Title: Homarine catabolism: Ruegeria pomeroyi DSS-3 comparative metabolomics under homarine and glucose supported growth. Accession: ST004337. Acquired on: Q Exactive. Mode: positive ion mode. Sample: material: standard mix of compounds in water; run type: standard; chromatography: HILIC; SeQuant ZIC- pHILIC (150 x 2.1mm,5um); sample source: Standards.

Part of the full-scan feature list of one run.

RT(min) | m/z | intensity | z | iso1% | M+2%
2.00 | 239.1495 | 2.4e4 | - | - | -
2.02 | 91.0548 | 9.8e4 | - | - | -
2.03 | 133.0634 | 2.8e4 | - | - | -
2.03 | 167.1068 | 2.3e4 | - | - | -
2.08 | 157.0835 | 3.2e4 | - | - | -
2.10 | 135.1017 | 1.1e5 | - | - | -
2.10 | 152.1282 | 1.0e5 | - | - | -
2.10 | 242.0070 | 4.5e4 | - | - | -
2.10 | 117.0913 | 3.1e4 | - | - | -
2.11 | 195.1228 | 9.3e4 | - | - | -
2.11 | 144.9275 | 4.4e4 | - | - | -
2.11 | 234.1347 | 4.1e4 | - | - | -
2.15 | 128.9536 | 1.2e5 | - | - | -
2.16 | 138.0914 | 1.5e5 | - | - | -
2.18 | 110.0604 | 6.1e4 | - | - | -
2.18 | 133.0762 | 3.9e4 | - | - | -
2.18 | 130.0500 | 2.2e4 | - | - | -
2.20 | 181.0260 | 7.4e4 | - | - | -
2.20 | 148.0605 | 6.0e4 | - | - | -
2.20 | 204.1232 | 5.0e4 | - | - | -
2.20 | 265.0695 | 5.0e4 | - | - | -
2.20 | 198.0526 | 3.6e4 | - | - | -
2.20 | 306.0962 | 3.3e4 | - | - | -
2.20 | 222.0526 | 2.0e4 | - | - | -
2.20 | 107.9672 | 2.0e4 | - | - | -
2.21 | 256.1655 | 6.1e4 | - | - | -
2.21 | 243.0877 | 4.4e4 | - | - | -
2.21 | 277.0949 | 4.2e4 | - | - | -
2.21 | 359.1348 | 3.2e4 | - | - | -
2.21 | 155.1179 | 3.1e4 | - | - | -
2.21 | 280.1654 | 3.0e4 | - | - | -
2.21 | 244.2635 | 3.0e4 | - | - | -
2.21 | 211.1077 | 2.6e4 | - | - | -
2.21 | 155.1067 | 2.4e4 | - | - | -
2.21 | 297.1919 | 2.1e4 | - | - | -
2.21 | 319.0547 | 1.9e4 | - | - | -
2.23 | 155.0119 | 1.5e5 | - | - | -
2.23 | 168.1230 | 1.1e5 | - | - | -
2.23 | 308.1339 | 1.0e5 | - | - | -
2.23 | 330.1158 | 7.7e4 | - | - | -
2.23 | 290.1232 | 7.5e4 | - | - | -
2.23 | 90.0555 | 5.3e4 | - | - | -
2.23 | 381.1867 | 4.6e4 | - | - | -
2.23 | 152.0706 | 4.3e4 | - | - | -
2.23 | 316.2846 | 3.8e4 | - | - | -
2.23 | 98.0605 | 3.4e4 | - | - | -
2.23 | 218.1387 | 3.4e4 | - | - | -
2.23 | 174.1125 | 3.2e4 | - | - | -
2.23 | 202.1802 | 3.0e4 | - | - | -
2.23 | 228.1230 | 3.0e4 | - | - | -
2.23 | 124.0758 | 2.9e4 | - | - | -
2.23 | 549.3202 | 2.8e4 | - | - | -
2.23 | 225.1233 | 2.3e4 | - | - | -
2.23 | 202.1438 | 2.1e4 | - | - | -
2.23 | 184.1332 | 2.1e4 | - | - | -
2.23 | 187.1442 | 2.1e4 | - | - | -
2.24 | 170.1175 | 9.6e4 | - | - | -
2.24 | 156.1020 | 6.1e4 | - | - | -
2.24 | 315.3006 | 5.7e4 | - | - | -
2.24 | 162.0761 | 4.0e4 | - | - | -
2.24 | 166.0863 | 3.3e4 | - | - | -
2.24 | 316.1325 | 3.2e4 | - | - | -
2.24 | 138.0550 | 2.8e4 | - | - | -
2.24 | 165.1387 | 2.6e4 | - | - | -
2.24 | 140.0342 | 2.4e4 | - | - | -
2.24 | 170.1288 | 2.2e4 | - | - | -
2.24 | 153.1023 | 1.8e4 | - | - | -
2.26 | 84.0450 | 8.2e4 | - | - | -
2.26 | 268.1052 | 7.0e4 | - | - | -
2.26 | 188.1282 | 6.0e4 | - | - | -
2.26 | 112.0396 | 5.5e4 | - | - | -
2.26 | 142.1227 | 4.6e4 | - | - | -
2.26 | 252.1231 | 4.1e4 | - | - | -
2.26 | 154.0863 | 3.7e4 | - | - | -
2.26 | 180.0444 | 2.7e4 | - | - | -
2.26 | 124.1123 | 2.0e4 | - | - | -
2.26 | 82.0657 | 1.9e4 | - | - | -
2.26 | 226.2106 | 1.9e4 | - | - | -
2.27 | 97.0765 | 1.5e5 | - | - | -
2.27 | 122.0715 | 1.3e5 | - | - | -
2.27 | 124.0871 | 1.3e5 | - | - | -
2.27 | 84.0563 | 1.3e5 | - | - | -
2.27 | 115.0393 | 1.2e5 | - | - | -
2.27 | 137.0822 | 1.2e5 | - | - | -
2.27 | 125.0823 | 1.1e5 | - | - | -
2.27 | 117.0662 | 1.1e5 | - | - | -
2.27 | 136.0870 | 7.9e4 | - | - | -
2.27 | 103.0870 | 7.4e4 | - | - | -
2.27 | 128.0820 | 6.8e4 | - | - | -
2.27 | 170.0925 | 6.8e4 | - | - | -
2.27 | 100.0510 | 6.7e4 | - | - | -
2.27 | 89.0715 | 6.7e4 | - | - | -
2.27 | 115.0869 | 6.5e4 | - | - | -
2.27 | 156.0768 | 6.5e4 | - | - | -
2.27 | 154.0975 | 6.4e4 | - | - | -
2.27 | 152.0819 | 6.2e4 | - | - | -
2.27 | 145.0972 | 6.1e4 | - | - | -
2.27 | 235.1288 | 5.7e4 | - | - | -
2.27 | 131.0816 | 5.5e4 | - | - | -
2.27 | 167.0929 | 5.4e4 | - | - | -
2.27 | 153.0770 | 5.2e4 | - | - | -
2.27 | 228.0269 | 4.5e4 | - | - | -
2.27 | 149.0822 | 4.3e4 | - | - | -
2.27 | 142.0976 | 4.2e4 | - | - | -
2.27 | 127.0617 | 4.1e4 | - | - | -
2.27 | 139.0978 | 4.0e4 | - | - | -
2.27 | 166.0975 | 3.9e4 | - | - | -
2.27 | 99.0921 | 3.9e4 | - | - | -
2.27 | 143.0815 | 3.8e4 | - | - | -
2.27 | 126.1028 | 3.7e4 | - | - | -
2.27 | 169.1084 | 3.6e4 | - | - | -
2.27 | 168.0769 | 3.1e4 | - | - | -
2.27 | 108.0562 | 2.8e4 | - | - | -
2.27 | 165.0772 | 2.7e4 | - | - | -
2.27 | 142.0612 | 2.6e4 | - | - | -
2.27 | 153.0659 | 2.5e4 | - | - | -
2.27 | 85.0515 | 2.5e4 | - | - | -
2.27 | 176.1394 | 2.5e4 | - | - | -
2.27 | 169.0972 | 2.4e4 | - | - | -
2.27 | 210.1108 | 2.3e4 | - | - | -
2.27 | 168.1133 | 2.3e4 | - | - | -
2.27 | 154.0723 | 2.3e4 | - | - | -
2.27 | 125.0380 | 2.2e4 | - | - | -
2.27 | 102.0554 | 2.2e4 | - | - | -
2.27 | 250.1039 | 2.1e4 | - | - | -
2.27 | 138.1026 | 2.0e4 | - | - | -
2.29 | 357.1007 | 6.7e4 | - | - | -
2.29 | 316.1882 | 5.3e4 | 1 | 22 | -
2.29 | 193.0948 | 3.8e4 | - | - | -
2.29 | 122.5473 | 1.9e4 | - | - | -
2.31 | 250.0510 | 1.4e5 | - | - | -
2.31 | 225.2074 | 1.1e5 | - | - | -
2.31 | 168.0630 | 9.0e4 | - | - | -
2.31 | 335.1188 | 8.8e4 | - | - | -
2.31 | 206.0191 | 6.8e4 | - | - | -
2.31 | 401.1329 | 6.8e4 | - | - | -
2.31 | 187.1078 | 2.9e4 | - | - | -
2.31 | 335.1070 | 2.2e4 | - | - | -
2.31 | 258.2792 | 1.8e4 | - | - | -
2.31 | 373.0750 | 1.8e4 | - | - | -
2.32 | 119.0899 | 1.4e5 | 1 | 10 | -
2.32 | 106.0867 | 1.2e5 | - | - | -
2.32 | 230.2479 | 6.6e4 | - | - | -
2.32 | 71.0499 | 3.0e4 | - | - | -
2.32 | 165.0676 | 2.8e4 | - | - | -
2.32 | 166.0645 | 2.8e4 | - | - | -
2.32 | 445.1647 | 2.2e4 | - | - | -
2.32 | 145.9856 | 2.2e4 | - | - | -
2.32 | 124.0402 | 2.0e4 | - | - | -
2.34 | 314.0645 | 2.7e4 | - | - | -
2.34 | 133.0634 | 2.4e4 | - | - | -
2.34 | 216.0666 | 2.3e4 | - | - | -
2.34 | 102.0343 | 2.2e4 | - | - | -
2.34 | 336.0461 | 2.1e4 | - | - | -
2.37 | 60.0582 | 8.0e4 | - | - | -
2.40 | 141.0509 | 3.5e4 | - | - | -
2.42 | 87.0559 | 1.1e5 | - | - | -
2.45 | 210.0172 | 1.0e5 | - | - | -
2.45 | 139.0503 | 4.0e4 | - | - | -
2.47 | 281.1496 | 1.5e5 | 1 | 17 | -
2.47 | 202.2166 | 2.0e4 | - | - | -
2.47 | 114.0553 | 1.8e4 | - | - | -
2.48 | 315.1582 | 3.3e4 | - | - | -
2.48 | 228.2323 | 2.5e4 | - | - | -
2.48 | 396.0521 | 2.0e4 | - | - | -
2.48 | 257.1504 | 2.0e4 | - | - | -
2.48 | 244.1180 | 1.9e4 | - | - | -
2.50 | 248.1605 | 3.9e4 | - | - | -
2.51 | 172.0604 | 7.0e4 | - | - | -
2.51 | 225.0846 | 5.9e4 | - | - | -
2.51 | 460.9932 | 3.0e4 | - | - | -
2.51 | 283.0992 | 2.9e4 | - | - | -
2.51 | 183.1017 | 1.9e4 | - | - | -
2.53 | 203.1026 | 1.5e5 | 1 | 11 | -
2.53 | 128.0708 | 8.2e4 | - | - | -
2.53 | 184.9646 | 5.1e4 | - | - | -
2.53 | 526.0801 | 4.3e4 | - | - | -
2.53 | 142.0533 | 3.1e4 | - | - | -
2.54 | 241.1329 | 1.2e5 | - | - | -
2.54 | 293.0099 | 8.9e4 | - | - | -
2.54 | 288.0546 | 3.8e4 | - | - | -
2.54 | 396.0733 | 2.8e4 | - | - | -
2.56 | 271.0279 | 1.9e4 | - | - | -
2.58 | 168.0690 | 3.1e4 | - | - | -
2.58 | 520.3548 | 2.7e4 | - | - | -
2.58 | 148.0968 | 2.6e4 | - | - | -
2.58 | 306.1657 | 2.2e4 | - | - | -
2.58 | 131.1625 | 1.9e4 | - | - | -
2.58 | 296.0456 | 1.8e4 | - | - | -
2.58 | 384.2198 | 1.8e4 | - | - | -
2.59 | 127.0728 | 8.5e4 | - | - | -
2.59 | 94.0456 | 8.4e4 | - | - | -
2.59 | 116.0822 | 2.6e4 | - | - | -
2.59 | 131.0817 | 2.0e4 | - | - | -
2.59 | 170.0924 | 1.9e4 | - | - | -
2.59 | 174.1853 | 1.9e4 | - | - | -
2.61 | 330.9658 | 6.1e4 | - | - | -
2.62 | 270.0756 | 2.1e4 | - | - | -
2.62 | 285.2000 | 1.8e4 | - | - | -
2.65 | 222.1125 | 2.0e4 | - | - | -
2.65 | 308.9837 | 1.9e4 | - | - | -
2.65 | 91.0422 | 1.9e4 | - | - | -
2.67 | 95.0497 | 1.9e4 | - | - | -
2.67 | 141.1386 | 1.8e4 | - | - | -
2.68 | 284.1968 | 9.8e4 | - | - | -
2.68 | 191.1107 | 5.8e4 | - | - | -
2.68 | 275.1753 | 2.6e4 | - | - | -
2.70 | 380.0784 | 7.4e4 | - | - | -
2.70 | 123.0806 | 4.1e4 | - | - | -
2.70 | 542.0535 | 2.2e4 | - | - | -
2.70 | 152.0820 | 2.1e4 | - | - | -
2.70 | 86.0970 | 1.8e4 | - | - | -
2.70 | 240.1706 | 1.8e4 | - | - | -
2.72 | 80.0501 | 1.2e5 | - | - | -
2.72 | 177.0547 | 6.5e4 | - | - | -
2.73 | 164.0819 | 1.5e5 | - | - | -
2.73 | 133.0635 | 2.4e4 | - | - | -
2.73 | 67.0298 | 2.0e4 | - | - | -
2.73 | 186.1854 | 2.0e4 | - | - | -
2.73 | 226.8487 | 1.9e4 | - | - | -
2.73 | 278.2113 | 1.8e4 | - | - | -
2.75 | 124.0526 | 1.4e5 | - | - | -
2.75 | 96.0449 | 7.2e4 | - | - | -
2.75 | 208.9831 | 3.2e4 | - | - | -
2.75 | 538.1634 | 2.6e4 | - | - | -
2.76 | 119.0607 | 6.4e4 | - | - | -
2.78 | 123.0306 | 3.0e4 | - | - | -
2.78 | 79.0423 | 2.3e4 | - | - | -
2.78 | 237.1961 | 2.0e4 | - | - | -
2.79 | 125.0597 | 4.8e4 | - | - | -
2.79 | 107.0607 | 3.7e4 | - | - | -
2.79 | 150.0268 | 3.2e4 | - | - | -
2.79 | 122.7015 | 2.1e4 | - | - | -
2.79 | 193.1588 | 1.9e4 | - | - | -
2.81 | 163.0536 | 2.4e4 | - | - | -
2.81 | 124.0230 | 2.2e4 | - | - | -
2.82 | 340.2677 | 2.4e4 | - | - | -
2.84 | 100.0761 | 1.6e5 | - | - | -
2.84 | 105.0451 | 7.7e4 | - | - | -
2.86 | 452.3948 | 2.0e4 | - | - | -
2.87 | 139.0866 | 1.8e4 | - | - | -
2.92 | 133.0635 | 2.2e4 | - | - | -
2.93 | 295.0335 | 2.3e4 | - | - | -
2.95 | 101.1078 | 1.9e4 | - | - | -
2.98 | 133.0634 | 2.0e4 | - | - | -
3.01 | 69.0455 | 1.5e5 | - | - | -
3.01 | 222.1488 | 2.0e4 | - | - | -
3.03 | 151.0966 | 3.8e4 | - | - | -
3.04 | 212.0408 | 4.3e4 | - | - | -
3.04 | 186.9881 | 3.1e4 | - | - | -
3.04 | 275.1035 | 2.2e4 | - | - | -
3.04 | 110.0604 | 2.0e4 | - | - | -
3.06 | 171.0141 | 1.5e5 | - | - | -
3.06 | 250.0510 | 1.4e5 | - | - | -
3.06 | 140.1070 | 2.0e4 | - | - | -
3.07 | 149.0323 | 2.7e4 | - | - | -
3.09 | 316.0883 | 3.6e4 | - | - | -
3.09 | 297.0569 | 1.9e4 | - | - | -
3.11 | 127.0504 | 1.1e5 | - | - | -
3.12 | 190.0451 | 5.9e4 | - | - | -
3.12 | 120.0811 | 1.9e4 | - | - | -
3.14 | 261.1210 | 1.4e5 | - | - | -
3.15 | 312.9899 | 3.7e4 | - | - | -
3.17 | 202.9210 | 2.8e4 | - | - | -
3.17 | 398.0349 | 2.4e4 | - | - | -
3.18 | 186.9471 | 9.2e4 | - | - | -
3.18 | 216.0666 | 5.3e4 | - | - | -
3.18 | 236.0729 | 5.1e4 | - | - | -
3.18 | 212.1645 | 2.1e4 | - | - | -
3.18 | 124.0759 | 1.9e4 | - | - | -
3.20 | 112.0621 | 3.8e4 | - | - | -
3.20 | 397.2696 | 2.4e4 | - | - | -
3.20 | 224.1645 | 2.2e4 | - | - | -
3.20 | 149.0598 | 2.1e4 | - | - | -
3.22 | 253.1546 | 2.1e4 | - | - | -
3.22 | 230.0383 | 1.9e4 | - | - | -
3.23 | 316.1883 | 9.1e4 | - | - | -
3.23 | 223.0966 | 6.6e4 | - | - | -
3.23 | 313.1433 | 4.7e4 | - | - | -
3.23 | 198.1279 | 2.9e4 | - | - | -
3.23 | 288.2896 | 2.6e4 | - | - | -
3.23 | 330.2641 | 2.2e4 | - | - | -
3.23 | 383.2175 | 2.0e4 | - | - | -
3.25 | 107.9672 | 2.7e4 | - | - | -
3.25 | 199.1694 | 2.7e4 | - | - | -
3.26 | 60.0582 | 1.1e5 | - | - | -
3.26 | 232.1194 | 2.7e4 | - | - | -
3.28 | 537.1659 | 3.9e4 | - | - | -
3.28 | 163.0754 | 3.6e4 | - | - | -
3.29 | 139.0502 | 4.0e4 | - | - | -
3.29 | 277.0951 | 3.7e4 | - | - | -
3.29 | 179.1624 | 3.4e4 | - | - | -
3.32 | 420.3322 | 3.5e4 | - | - | -
3.35 | 285.0981 | 8.9e4 | - | - | -
3.35 | 536.1652 | 8.8e4 | - | - | -
3.35 | 392.2875 | 6.0e4 | - | - | -
3.35 | 680.4800 | 5.3e4 | - | - | -
3.35 | 303.1086 | 5.3e4 | - | - | -
3.35 | 67.0424 | 3.6e4 | - | - | -
3.35 | 157.1702 | 3.4e4 | - | - | -
3.37 | 175.1230 | 1.1e5 | - | - | -
3.37 | 82.0532 | 7.5e4 | - | - | -
3.37 | 149.6040 | 5.9e4 | - | - | -
3.38 | 96.0561 | 4.7e4 | - | - | -
3.38 | 208.1697 | 4.1e4 | - | - | -
3.40 | 108.0811 | 9.6e4 | - | - | -
3.40 | 62.9825 | 8.5e4 | - | - | -
3.40 | 212.1435 | 7.0e4 | - | - | -
3.41 | 144.9277 | 7.9e4 | - | - | -
3.41 | 487.4118 | 7.7e4 | - | - | -
3.41 | 190.0500 | 5.0e4 | - | - | -
3.43 | 133.0511 | 8.3e4 | - | - | -
3.43 | 94.0456 | 8.0e4 | - | - | -
3.43 | 148.0620 | 7.5e4 | - | - | -
3.43 | 226.1589 | 6.8e4 | - | - | -
3.44 | 64.0165 | 1.4e5 | - | - | -
3.44 | 384.3582 | 5.7e4 | - | - | -
3.44 | 137.1072 | 5.2e4 | - | - | -
3.46 | 135.0541 | 1.5e5 | - | - | -
3.46 | 94.0405 | 1.4e5 | - | - | -
3.46 | 119.0355 | 6.7e4 | - | - | -
3.46 | 123.9248 | 4.0e4 | - | - | -
3.47 | 148.1123 | 6.2e4 | - | - | -
3.47 | 93.0453 | 4.2e4 | - | - | -
3.49 | 492.3238 | 1.2e5 | - | - | -
3.49 | 274.2739 | 7.2e4 | - | - | -
3.49 | 123.8802 | 4.8e4 | - | - | -
3.50 | 149.0696 | 8.5e4 | - | - | -
3.50 | 137.1155 | 7.5e4 | - | - | -
3.52 | 72.0815 | 1.3e5 | - | - | -
3.52 | 336.3260 | 6.2e4 | - | - | -
3.52 | 226.8321 | 5.3e4 | - | - | -
3.52 | 121.0511 | 5.3e4 | - | - | -
3.54 | 108.0434 | 1.6e5 | - | - | -
3.54 | 136.0757 | 4.2e4 | - | - | -
3.55 | 113.0713 | 5.8e4 | - | - | -
3.55 | 138.0662 | 5.2e4 | - | - | -
3.58 | 150.5564 | 9.3e4 | - | - | -
3.58 | 140.0819 | 7.6e4 | - | - | -
3.58 | 136.0217 | 3.8e4 | - | - | -
3.58 | 400.8875 | 3.3e4 | - | - | -
3.60 | 176.0350 | 5.4e4 | - | - | -
3.60 | 116.1073 | 5.1e4 | - | - | -
3.60 | 208.1696 | 4.9e4 | - | - | -
3.60 | 363.1597 | 4.8e4 | - | - | -
3.61 | 149.9803 | 6.1e4 | - | - | -
3.63 | 150.1731 | 4.2e4 | - | - | -
3.65 | 148.0620 | 4.4e4 | - | - | -
3.65 | 107.9672 | 3.0e4 | - | - | -
3.66 | 396.3948 | 3.4e4 | - | - | -
3.68 | 203.1027 | 4.3e4 | - | - | -
3.68 | 394.3526 | 3.2e4 | - | - | -
3.68 | 445.1649 | 3.2e4 | - | - | -
3.68 | 142.1228 | 3.0e4 | - | - | -
3.68 | 165.1386 | 2.3e4 | - | - | -
3.69 | 76.0400 | 6.7e4 | - | - | -
3.69 | 226.8299 | 3.0e4 | - | - | -
3.69 | 228.0688 | 2.8e4 | - | - | -
3.69 | 332.1620 | 2.2e4 | - | - | -
3.71 | 190.0710 | 6.1e4 | - | - | -
3.71 | 229.1991 | 2.8e4 | - | - | -
3.71 | 120.0810 | 2.0e4 | - | - | -
3.72 | 139.1229 | 5.3e4 | - | - | -
3.72 | 133.0634 | 2.8e4 | - | - | -
3.74 | 176.0295 | 1.2e5 | - | - | -
3.74 | 253.1125 | 3.6e4 | - | - | -
3.74 | 67.0424 | 3.1e4 | - | - | -
3.74 | 225.0846 | 3.0e4 | - | - | -
3.74 | 86.0970 | 2.7e4 | - | - | -
3.74 | 145.9855 | 2.5e4 | - | - | -
3.74 | 157.0972 | 2.0e4 | - | - | -
3.75 | 110.0604 | 2.1e4 | - | - | -
3.75 | 125.0381 | 1.8e4 | - | - | -
3.77 | 250.1781 | 2.2e4 | - | - | -
3.77 | 423.1826 | 2.1e4 | - | - | -
3.79 | 209.1538 | 2.2e4 | - | - | -
3.79 | 168.1230 | 2.1e4 | - | - | -
3.79 | 151.1230 | 1.9e4 | - | - | -
3.79 | 405.1996 | 1.8e4 | - | - | -
3.79 | 532.4395 | 1.8e4 | - | - | -
3.80 | 72.0815 | 1.4e5 | - | - | -
3.80 | 96.0561 | 3.1e4 | - | - | -
3.80 | 126.1027 | 2.3e4 | - | - | -
3.80 | 336.3106 | 1.8e4 | - | - | -
3.82 | 112.0621 | 5.9e4 | - | - | -
3.82 | 96.0449 | 4.6e4 | - | - | -
3.82 | 120.0559 | 2.4e4 | - | - | -
3.82 | 259.1475 | 2.4e4 | - | - | -
3.82 | 85.0515 | 1.9e4 | - | - | -
3.91 | 156.9985 | 3.4e4 | - | - | -
3.91 | 222.1487 | 1.8e4 | - | - | -
3.93 | 308.0151 | 2.0e4 | - | - | -
3.95 | 236.0730 | 2.7e4 | - | - | -
3.95 | 133.0634 | 2.1e4 | - | - | -
3.95 | 397.2697 | 2.0e4 | - | - | -
3.95 | 194.9674 | 1.8e4 | - | - | -
3.96 | 366.0628 | 5.4e4 | - | - | -
3.96 | 184.0275 | 2.4e4 | - | - | -
3.98 | 170.9488 | 4.7e4 | - | - | -
3.98 | 159.0765 | 1.9e4 | - | - | -
